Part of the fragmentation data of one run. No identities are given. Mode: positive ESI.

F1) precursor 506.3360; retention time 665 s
# m/z|Height
81.0376|15
115.0755|12
169.0997|15
199.1228|23
206.9970|12
207.0712|12
222.1804|82
224.9436|89
227.0991|21
234.1529|16
242.0669|24
249.1694|14
285.2007|14
292.1482|15
293.1565|16
295.8683|20
383.1235|16
400.9834|14
422.2159|40
422.2405|100
423.2402|14
429.2802|13
451.6751|14
463.7695|21
466.2310|84
467.1421|13
487.3282|15
490.3260|15

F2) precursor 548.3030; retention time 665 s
# m/z|Height
95.0889|5
108.0855|6
200.0909|4
223.1825|7
227.1065|12
270.2115|7
271.1566|4
279.1745|7
292.8061|7
334.2234|9
335.2166|5
335.8823|6
378.2478|6
388.3218|5
417.2727|7
422.2419|5
423.2255|4
429.2088|9
437.2043|9
439.2574|8
467.3729|7
502.1902|4
506.3586|31
507.3643|100
508.3529|17
508.3771|25
532.3759|8
532.5272|9

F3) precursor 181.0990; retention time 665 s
# m/z|Height
54.9381|3
55.0569|4
57.9333|24
57.9423|3
80.9765|6
98.9601|100
98.9691|33
100.0774|3
100.9608|3
102.1085|6
114.0908|4
124.1134|3
125.9806|4
151.0632|15
152.0563|4
152.0639|4
153.0357|5
153.1445|12
154.0667|7
165.0713|11
166.0730|7

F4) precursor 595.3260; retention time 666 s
# m/z|Height
89.0582|40
144.0809|88
168.1334|61
198.9973|44
199.1206|46
211.0823|93
245.1091|65
249.1204|47
256.1590|65
262.0838|42
272.1295|47
281.1895|56
282.1891|70
296.1652|55
302.1106|40
303.1476|60
345.2295|44
351.2247|70
413.1235|72
420.8069|42
449.2801|74
450.3002|63
467.2515|56
495.8391|58
505.9263|70
514.1624|51
536.2522|100
579.4294|42

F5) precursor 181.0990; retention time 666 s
# m/z|Height
57.9340|15
57.9389|5
69.0675|5
69.0731|4
77.0375|4
95.0934|9
98.9617|100
99.9628|4
99.9705|13
108.0607|5
111.0733|8
120.0475|4
152.0555|4
153.0703|8
154.0737|4
165.0651|7
165.0719|11
165.0827|5
167.0850|8

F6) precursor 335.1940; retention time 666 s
# m/z|Height
91.0502|60
97.1012|100
107.0755|33
110.0669|35
117.0690|37
121.0932|35
121.1034|39
125.0939|40
133.0839|42
142.1168|42
147.1187|82
149.1375|53
157.0145|35
161.1147|56
162.0458|35
163.0597|98
183.1166|35
188.1157|37
191.1841|53
207.1211|49
221.1359|72
234.1821|82
244.1180|39
268.7418|51
279.2304|42
294.9416|37
295.2300|70
307.2401|39

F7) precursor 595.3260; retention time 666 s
# m/z|Height
105.0772|16
107.0899|40
172.1129|14
209.0949|14
211.1087|12
225.1407|21
268.1655|17
286.1559|16
292.1826|12
301.2174|11
307.1701|15
307.8487|11
316.1829|22
321.1820|15
331.1479|11
355.1992|26
377.2008|12
412.2394|12
449.2929|47
450.2916|11
450.3102|18
482.2393|14
491.2916|20
499.2392|13
556.2902|11
580.2788|28
581.2594|15
595.3274|100

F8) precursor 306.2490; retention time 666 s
# m/z|Height
83.0880|48
95.0854|46
96.0836|49
97.0671|43
100.1092|29
111.0789|46
111.0860|29
119.0866|55
123.1245|49
125.0962|66
145.1057|36
147.1205|100
150.1370|53
163.1434|40
168.1374|30
178.1778|29
182.0765|40
191.1860|33
196.0802|36
219.1808|35
249.1130|46
250.2221|57
259.0575|36
262.1847|29
264.2383|55
277.1549|35
277.1931|29
304.2688|45

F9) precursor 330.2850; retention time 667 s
# m/z|Height
71.0844|4
81.0674|4
81.0754|8
95.0854|3
109.1023|12
121.1124|3
134.0957|5
163.1493|9
176.0797|3
195.1223|3
216.1756|6
216.1814|14
217.1919|5
225.0858|9
225.0979|9
243.1099|6
265.1664|10
266.1714|10
270.2412|3
270.9590|6
273.2396|6
275.2109|6
286.2554|4
289.2735|13
290.2772|4
305.1348|3
316.1451|7
330.2802|100

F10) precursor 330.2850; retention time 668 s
# m/z|Height
69.0715|5
81.0709|3
95.0759|3
95.0862|5
106.0890|3
107.0856|3
119.0591|3
142.0820|3
191.0859|5
195.1122|4
197.0959|7
199.1429|3
203.1425|4
211.1113|4
214.2221|4
216.1858|3
217.1286|4
221.0865|3
227.0710|3
227.1019|3
238.1262|3
257.1951|4
284.1800|5
285.1800|6
289.1674|4
289.2779|4
295.1663|3
330.2809|100

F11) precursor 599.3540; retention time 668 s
# m/z|Height
209.1331|100
225.0983|35
251.1806|35
254.1361|52
267.1289|50
270.1353|38
278.1929|39
295.1619|45
297.7246|38
299.1997|45
319.1449|38
345.1414|38
387.2527|80
402.1452|50
415.2507|79
425.2528|55
428.1584|42
478.1706|61
497.3426|38
514.2546|53
517.1037|36
538.3220|45
556.4237|89
559.2282|73
559.2652|67
561.3166|45
581.3848|65
599.3451|100

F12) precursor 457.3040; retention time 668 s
# m/z|Height
133.0873|41
149.1338|32
172.0282|29
173.0952|36
178.0253|50
179.0177|52
179.0332|32
185.1040|40
213.0942|59
222.1940|34
237.1855|41
246.0947|51
269.2378|94
275.1157|30
295.1806|26
295.1986|36
296.1985|71
296.2101|100
299.1624|34
303.2285|27
319.3012|46
321.1740|34
363.3009|35
376.1542|35
379.2983|94
416.2473|50
417.2933|42
427.2209|29

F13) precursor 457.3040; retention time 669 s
# m/z|Height
135.1154|18
145.1000|16
151.0434|20
178.0153|15
191.1870|34
192.1520|15
206.1249|18
227.1463|18
267.2080|16
278.1774|23
283.2733|19
296.1963|87
320.1713|17
346.9651|16
363.1702|26
370.1663|15
381.3079|20
406.3038|35
411.1613|15
417.1026|24
417.1987|16
417.2542|17
417.2969|17
418.2342|17
425.8434|15
429.2999|25
433.1320|15
457.3078|100

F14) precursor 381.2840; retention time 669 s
# m/z|Height
80.0591|8
91.0548|17
93.0728|8
107.9691|10
115.9570|7
117.0712|22
123.1178|8
133.0746|10
159.1156|11
173.1033|27
175.1475|9
194.1111|11
194.1994|13
195.1169|10
209.1386|11
227.1815|19
238.1740|8
268.1721|8
269.0985|10
269.2212|7
282.1902|18
307.1759|19
308.2062|14
338.2940|10
339.1980|20
340.2544|17
340.2683|15
364.2650|100

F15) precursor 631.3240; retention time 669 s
# m/z|Height
111.0488|58
153.0641|40
259.2063|42
280.2176|35
310.3313|57
319.1475|58
319.1988|56
334.1841|35
386.2679|39
395.1601|36
404.2489|36
451.2115|32
479.3065|64
504.3825|65
505.2963|48
528.2275|40
539.5944|100
548.9688|56
549.1044|44
565.3165|42
587.2579|33
588.3647|44
608.3730|32
608.8390|60
609.3972|43
610.4528|41
613.3516|41
615.5329|49

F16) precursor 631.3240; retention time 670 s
# m/z|Height
134.0865|30
149.0942|30
165.0903|22
177.1119|45
193.1126|22
212.1250|75
233.1859|27
237.1298|22
259.1276|28
268.2197|30
281.2007|26
296.1850|33
298.1419|23
307.1922|29
311.1653|52
349.1443|29
353.1721|47
357.8260|32
485.3505|26
550.3829|100
574.3719|23
590.3876|34
591.2654|27
592.2780|37
600.4056|30
608.2952|29
615.4401|24
619.3711|35

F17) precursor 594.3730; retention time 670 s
# m/z|Height
116.0860|26
212.1477|18
240.1187|23
257.0750|21
272.1480|18
279.1770|29
281.1884|37
282.1741|27
282.1881|30
282.2038|27
330.1407|20
335.1669|21
336.1674|22
339.2446|29
344.2932|27
353.1795|31
387.2291|20
453.6643|27
455.2216|26
461.3160|18
466.1754|21
496.3347|21
505.2975|20
521.2131|21
526.3181|21
582.0421|27
591.3874|33
594.3816|100

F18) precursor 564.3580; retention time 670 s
# m/z|Height
80.9535|11
177.1220|11
211.1126|100
212.1182|22
230.1207|11
231.2150|12
243.1673|22
251.1742|32
252.1400|11
263.1495|13
270.9799|11
281.1775|15
303.1795|11
312.1989|43
352.1608|16
366.1451|29
394.2808|19
441.8038|48
441.8258|21
445.3412|11
455.3472|14
460.2267|17
461.2402|22
461.3596|14
468.4278|11
477.2865|11
548.3413|12
564.3551|72

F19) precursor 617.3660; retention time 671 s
# m/z|Height
89.0667|7
105.0740|9
142.1593|9
192.0848|6
206.1273|9
215.0608|8
225.0962|13
257.1157|8
267.1695|7
281.1521|9
287.1388|15
294.1602|7
297.1567|6
297.1860|13
301.2747|8
304.1633|7
329.1805|7
438.2810|13
490.2289|14
508.2693|7
533.2795|7
533.3044|9
571.3233|7
595.3120|7
597.6996|10
598.0077|7
603.0042|10
617.3633|100

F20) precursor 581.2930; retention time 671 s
# m/z|Height
110.9853|6
185.1162|5
196.0554|9
199.0934|5
200.1506|9
203.1610|5
211.1125|19
269.2284|6
282.1975|18
283.1742|5
287.0859|5
301.1848|7
311.1888|8
312.1949|5
327.1844|100
328.1983|6
329.7036|5
339.1894|9
352.9052|5
368.2385|5
370.6949|5
387.2305|5
389.2841|5
396.7407|5
399.3462|8
475.0085|5
540.2980|11
563.4684|5

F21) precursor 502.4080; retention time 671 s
# m/z|Height
137.0219|7
151.0493|18
175.0664|8
227.1066|7
253.1438|8
277.1659|6
303.1541|6
320.7883|7
343.0570|8
344.1580|13
379.1515|9
379.1667|34
380.1663|17
389.1328|6
419.3586|10
433.1850|6
441.3664|6
456.2105|9
457.3946|10
461.2678|12
461.3010|6
462.1560|6
462.2673|19
462.2906|23
484.4896|9
487.4157|100
487.4431|11
488.4218|26

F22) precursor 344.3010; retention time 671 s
# m/z|Height
79.0519|29
81.0715|82
105.0716|31
109.1071|90
136.1224|49
148.1083|32
159.1233|81
175.1277|41
183.1310|46
185.1056|40
186.9636|37
212.1155|29
213.0893|29
222.1461|51
222.9866|50
231.1270|59
252.1356|34
257.2185|34
259.2075|43
260.2003|51
263.2191|43
271.1713|43
286.2494|34
289.2236|44
303.2310|37
326.3595|100
327.1674|78
327.1879|35

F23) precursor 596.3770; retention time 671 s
# m/z|Height
157.0859|36
179.1122|49
210.1178|40
211.1075|64
211.1941|41
238.1285|39
257.1648|35
281.1873|49
282.0523|40
291.2138|35
293.1941|40
295.1655|73
295.1729|35
296.1956|85
323.2185|35
347.2079|75
352.2324|100
398.1578|72
398.1736|87
441.3187|44
463.3076|80
491.2329|69
506.8004|52
515.2692|37
551.2419|59
578.4498|43
579.3445|52
585.3448|44

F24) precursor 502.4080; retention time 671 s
# m/z|Height
141.0788|24
167.0597|14
174.0629|15
215.1207|18
251.0370|25
253.0583|15
254.1187|22
261.0714|28
293.1721|21
295.1706|33
313.1938|23
319.1320|17
325.1483|50
357.1205|16
360.6687|16
371.2458|16
379.1655|46
380.1627|22
381.1815|24
421.2421|15
461.2747|23
463.7097|21
487.2242|18
487.4109|74
487.4350|95
488.4125|34
488.4261|100
502.4049|29

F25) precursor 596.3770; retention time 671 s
# m/z|Height
151.0383|43
196.1232|57
210.0878|36
223.1280|53
226.1414|100
279.1776|43
297.1894|48
298.2129|93
299.2367|59
301.2158|67
311.1638|53
325.1977|53
385.1858|79
411.2425|45
425.6922|57
441.2856|38
456.4068|41
465.2922|69
481.1980|50
505.0694|41
538.3191|43
554.1317|48
563.3212|40
569.3370|78
579.2655|43
581.3563|43

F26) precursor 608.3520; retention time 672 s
# m/z|Height
101.0623|33
137.0738|30
211.1102|72
212.1525|64
221.1402|35
228.1188|37
241.1134|31
267.1733|37
270.1320|43
293.2010|44
294.1914|31
295.1659|50
295.1797|100
297.1969|62
299.1962|40
313.1852|75
327.1527|53
328.1636|33
347.2484|43
355.0775|37
363.2170|43
412.2116|38
440.2328|59
441.2987|57
567.1543|37
591.3908|32
592.3075|51
598.4269|41

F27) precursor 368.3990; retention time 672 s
# m/z|Height
93.0728|95
99.1220|40
107.9659|36
123.0159|88
123.1207|95
129.0760|84
135.0414|48
151.1610|91
153.0561|53
177.1517|48
185.0342|55
199.9359|36
214.1312|36
217.0255|84
221.0483|36
225.0778|36
243.1037|52
251.0282|36
273.2552|41
285.1842|40
287.2609|66
320.0469|47
328.0870|40
328.2354|40
328.2615|88
335.2222|41
339.7254|100
351.2075|50

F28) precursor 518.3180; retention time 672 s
# m/z|Height
99.0777|8
131.0776|12
147.0945|8
165.1078|7
211.1170|9
232.0808|7
251.1157|8
271.1766|8
278.1917|10
281.1890|100
284.1736|8
293.1877|10
311.1939|7
333.2519|9
339.0535|9
347.0614|7
385.1885|30
395.1325|8
397.1326|32
402.2886|8
402.3187|7
419.2443|15
440.3643|10
464.1777|8
473.2808|11
477.2540|8
477.3087|28
501.3599|8

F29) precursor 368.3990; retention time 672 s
# m/z|Height
129.0678|37
137.0626|39
166.0992|39
182.0420|39
183.1157|39
187.0726|65
192.0465|39
198.1077|65
200.0614|39
223.1058|55
243.2128|37
245.1167|57
249.1321|39
249.1425|59
255.1123|39
257.0544|39
275.2190|59
282.1416|49
307.1729|53
327.0864|39
327.2810|100
328.2545|82
328.2701|39
330.6529|39
339.7560|67
340.2155|39
351.1680|45
351.2243|45

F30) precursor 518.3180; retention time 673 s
# m/z|Height
121.1056|29
131.0706|26
163.0768|34
174.1320|33
191.0107|26
211.1106|100
236.0876|23
249.1217|28
261.0576|23
272.8057|23
281.1871|78
281.1963|39
367.0842|26
371.2536|24
378.4098|26
389.2663|37
395.1375|41
397.1473|77
404.1906|27
419.1879|24
430.0762|29
436.1501|49
437.1171|34
453.4483|31
477.3167|46
479.3289|27
489.2809|33
501.2349|24

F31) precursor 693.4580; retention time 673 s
# m/z|Height
217.9509|51
239.1380|49
285.1589|86
295.1278|43
327.1777|61
376.1230|43
379.0562|92
393.2650|45
401.7607|43
402.1725|59
423.8673|78
489.2596|51
519.0525|43
521.0937|51
524.0485|51
548.0630|55
606.1936|78
614.4252|49
631.3168|84
636.4206|59
648.3536|45
652.3690|100
661.0782|96
663.0377|49
664.1321|55
664.4158|49
665.0507|51
680.0451|51

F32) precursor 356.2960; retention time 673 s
# m/z|Height
95.0849|32
104.0789|32
123.0774|29
134.0990|51
145.1013|30
149.0984|54
150.0915|42
158.1011|36
169.0686|39
175.1544|43
179.0631|62
179.1053|30
187.0624|58
188.9059|32
209.1374|100
216.0910|38
234.0857|36
235.1298|35
237.1629|55
259.1585|42
269.1541|45
273.1413|30
303.8543|39
306.2306|30
315.1039|74
315.2281|57
315.2670|99
340.2259|64

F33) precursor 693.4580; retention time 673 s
# m/z|Height
211.1161|45
281.1741|47
293.2042|60
386.1941|91
399.3177|98
415.0677|47
415.3690|45
427.2274|51
445.1401|64
445.2340|51
470.3998|57
480.2414|45
498.2386|49
523.4498|55
531.9963|49
549.3474|43
570.7115|57
581.2793|81
593.3505|51
593.9168|70
630.3831|51
652.3649|51
652.3925|100
654.3264|45
657.4217|89
676.6129|49
676.9234|98
682.0754|53

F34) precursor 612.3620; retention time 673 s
# m/z|Height
123.9435|31
178.1084|52
193.0497|39
211.1111|91
214.1451|24
225.1288|37
228.1868|34
229.1214|35
255.0890|23
258.1179|27
269.1583|28
281.1874|34
285.2254|23
297.1856|80
299.1770|29
333.2728|28
353.1157|25
385.1711|36
484.1525|25
524.2757|49
583.3456|29
593.3762|47
594.3550|36
594.3829|47
595.3079|29
595.3843|33
595.4440|26
612.3581|100

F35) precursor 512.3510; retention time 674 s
# m/z|Height
211.1105|9
213.0868|6
227.1068|100
228.1140|19
229.1202|17
235.1463|15
235.1636|12
248.1159|7
253.1589|88
255.2391|7
256.2579|26
256.2672|54
256.2809|7
267.1761|9
267.1902|10
283.2603|26
283.2724|31
284.2731|6
285.1877|8
295.1670|39
295.1786|12
296.1715|10
313.1831|29
313.2012|11
385.7569|7
427.2796|9
494.5140|14
495.3654|6

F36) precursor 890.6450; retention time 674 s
# m/z|Height
101.0610|100
159.1072|8
217.1369|10
217.1541|5
217.1618|7
233.1832|6
251.1917|5
275.1902|10
291.2235|4
418.0727|4
432.2429|4
483.3581|4
565.2448|7
576.9559|7
609.1095|5
613.3802|9
615.3841|5
649.2499|6
684.0112|6
703.2596|4
713.4044|7
743.0161|10
776.1089|4
812.2811|5
845.3700|5
855.6459|5
873.5992|14
890.6329|78

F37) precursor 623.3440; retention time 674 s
# m/z|Height
100.1165|11
201.1102|13
214.1219|13
227.1133|8
230.0396|8
255.2175|8
278.1858|15
282.0794|10
283.1708|8
294.2137|10
295.1709|23
300.1313|10
309.1028|8
309.1435|8
310.1960|22
340.2592|16
341.1826|14
347.1208|9
352.0397|13
429.1280|9
469.2629|12
477.3195|9
517.2795|16
541.1425|9
572.4081|8
579.2965|8
589.9000|12
623.3397|100

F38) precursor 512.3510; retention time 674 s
# m/z|Height
207.1113|4
211.1078|3
227.1086|100
228.1059|8
228.1176|16
229.1208|13
229.1371|4
235.1360|5
235.1482|14
239.1029|4
252.1189|3
253.1189|3
253.1599|71
254.1530|4
256.2628|57
257.2614|5
257.2733|5
267.1682|4
267.1770|6
277.1645|3
283.2645|71
295.1678|48
295.1849|8
296.1702|5
305.2529|4
313.1842|28
314.1819|10
494.3596|3

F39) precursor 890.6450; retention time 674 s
# m/z|Height
101.0592|91
101.0671|42
156.0607|8
157.1251|13
159.0984|31
159.1064|20
175.1310|13
217.1331|11
217.1445|27
217.1559|12
218.1366|9
233.1738|9
295.1818|8
385.1785|10
449.3068|10
574.6418|12
644.3090|9
650.1774|11
664.3187|30
676.4136|14
735.8535|11
760.2816|16
795.4642|18
806.3323|17
863.8343|13
873.6003|30
873.6367|26
890.6471|100

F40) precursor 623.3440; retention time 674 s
# m/z|Height
100.1063|64
117.0227|73
191.0075|44
211.1087|84
211.1208|68
227.1046|97
231.2170|51
241.1116|90
265.1613|50
279.1809|55
295.1664|100
309.1882|44
310.3083|62
313.1798|86
343.1313|46
344.1135|44
347.1148|51
347.1278|51
359.1938|51
363.2377|72
477.3170|84
488.1814|68
495.3560|53
503.1542|44
528.2800|50
583.3687|55
588.8508|57
589.3815|48

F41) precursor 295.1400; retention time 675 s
# m/z|Height
81.0714|11
194.0766|10
197.0989|28
197.1078|32
198.1017|29
199.0363|17
199.1212|22
205.1057|13
207.1183|18
209.0981|50
210.0963|16
211.1062|23
211.1205|22
213.0914|12
214.2183|100
221.1294|15
224.0772|12
225.0993|13
225.1291|12
226.0907|10
227.1052|16
227.1148|14
239.1103|22
252.1148|21
262.1490|18
266.1259|11
267.1753|10
268.1815|22

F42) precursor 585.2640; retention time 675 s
# m/z|Height
111.0867|35
145.1033|100
161.0576|25
175.1340|32
183.0428|28
215.1070|35
237.1394|33
254.2142|38
264.1061|52
270.1239|62
275.1473|34
279.2130|28
282.1940|29
284.2746|68
289.2077|48
305.2361|27
345.1625|38
361.2141|27
362.2323|34
386.1869|35
399.1792|30
407.1604|37
419.8907|28
498.1926|34
505.1261|34
523.2929|38
574.3228|27
583.4807|30

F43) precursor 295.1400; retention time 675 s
# m/z|Height
115.0612|16
134.0748|14
171.1034|14
182.1182|14
191.0898|16
197.0938|20
205.1058|29
206.1088|15
207.1137|30
209.1015|23
210.1028|25
211.1110|100
211.1229|30
214.2169|37
220.1239|63
225.0813|20
225.1003|14
226.0942|16
227.0977|20
227.1113|14
236.1520|16
237.0916|21
251.1097|22
252.1556|14
254.1386|14
262.1468|15
266.1269|22
277.1582|13

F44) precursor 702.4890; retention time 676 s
# m/z|Height
183.1593|6
196.1375|6
196.1519|5
197.1323|8
198.1415|9
199.1431|5
210.1497|22
210.1635|6
212.1507|5
214.1423|6
214.1506|10
215.1558|10
216.1469|10
216.1618|5
225.1293|6
229.1609|11
301.9868|9
409.1818|39
503.3067|5
510.4161|6
530.3445|5
544.3364|5
544.3511|5
544.3715|5
656.4356|17
657.4452|100
658.4368|14
702.4950|45

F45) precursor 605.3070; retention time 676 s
# m/z|Height
126.0661|7
135.0774|4
184.0768|6
211.1115|9
212.1101|4
270.1154|4
283.1849|9
303.1421|4
312.2041|4
323.1496|100
323.1865|4
333.1752|7
335.1768|5
351.1767|5
352.1700|5
369.1397|5
372.1398|4
448.2621|5
461.9588|5
478.4004|4
493.2913|6
562.3025|5
564.3890|4
565.0653|4
565.3116|5
569.3716|5
587.2775|5
596.6176|6

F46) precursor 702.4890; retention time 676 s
# m/z|Height
89.0646|10
188.1644|8
196.1286|11
197.1418|17
198.1447|23
210.1403|10
210.1600|15
211.1544|11
212.1597|7
213.1532|9
214.1420|16
216.1476|9
283.1781|7
304.0291|7
409.1824|33
425.2469|10
443.3216|10
544.3405|8
547.6340|10
562.3585|8
605.9730|8
612.1876|9
656.4391|64
657.4364|100
658.4406|7
658.4634|7
659.5624|8
702.4981|75

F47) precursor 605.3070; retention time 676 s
# m/z|Height
211.1081|9
231.0690|7
235.0915|6
259.1759|8
279.1804|6
291.1780|6
311.1638|5
323.1463|100
325.0968|5
327.1954|6
330.9268|9
350.1883|9
350.8426|6
385.1525|6
391.2346|18
398.1342|6
491.2749|10
518.2828|6
534.0950|8
553.2783|7
565.3005|10
569.3038|6
578.3055|16
581.3042|7
588.2953|10
588.3531|6
589.3627|6
605.3124|66

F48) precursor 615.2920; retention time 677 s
# m/z|Height
89.0576|4
133.0749|5
144.0729|3
174.0373|11
225.1654|4
253.1191|4
280.1868|4
283.1766|3
283.2088|4
295.1666|11
307.1366|4
317.1613|6
318.1637|9
323.1506|10
333.1480|100
334.1531|17
362.2387|3
393.2832|6
405.2004|5
459.0990|5
468.1631|5
480.4980|4
488.2780|4
512.2756|3
552.2985|4
575.2878|4
575.4369|4
578.3584|5

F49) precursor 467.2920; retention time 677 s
# m/z|Height
80.9547|10
125.0651|4
133.0860|7
184.1271|4
209.0964|5
211.0908|3
221.1650|3
235.1871|3
237.1575|4
253.1924|4
259.0151|4
269.1889|5
286.8528|12
321.0946|5
325.3836|3
327.1915|3
328.2769|4
358.1402|3
363.1219|22
369.1411|5
385.1787|100
386.1853|20
390.2690|3
423.2886|4
432.2569|11
449.3727|3
454.1762|8
459.4510|3

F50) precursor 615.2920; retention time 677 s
# m/z|Height
164.1203|23
177.1140|9
211.1087|7
280.1849|14
285.1814|12
289.1542|8
295.1761|20
304.1100|10
305.1693|12
317.1550|12
317.1643|7
318.1736|11
319.1633|12
321.1361|13
327.3390|8
333.1186|8
333.1489|100
333.1622|27
333.1949|8
334.1555|10
334.2105|9
335.2531|7
435.2177|7
447.3545|9
513.3341|10
533.4091|9
563.0438|8
615.2937|43

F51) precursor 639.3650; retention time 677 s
# m/z|Height
145.1008|6
196.1331|15
196.1433|19
215.0968|6
259.1222|20
269.1595|8
277.0221|8
281.1662|7
303.1771|5
325.1840|8
325.2785|5
327.1598|6
353.2271|6
403.2174|7
422.2408|16
437.2607|7
442.2753|11
510.7527|6
573.2055|6
579.8920|6
581.2891|8
595.2054|6
598.2749|7
605.3491|8
621.2665|6
622.3115|13
623.3663|9
639.3564|100

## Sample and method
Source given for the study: cover crops
Preparation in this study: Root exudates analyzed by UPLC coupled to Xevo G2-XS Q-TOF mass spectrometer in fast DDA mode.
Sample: material: root exudate
Dataset: CoverCrop RootExudates LCMS/MS DDA
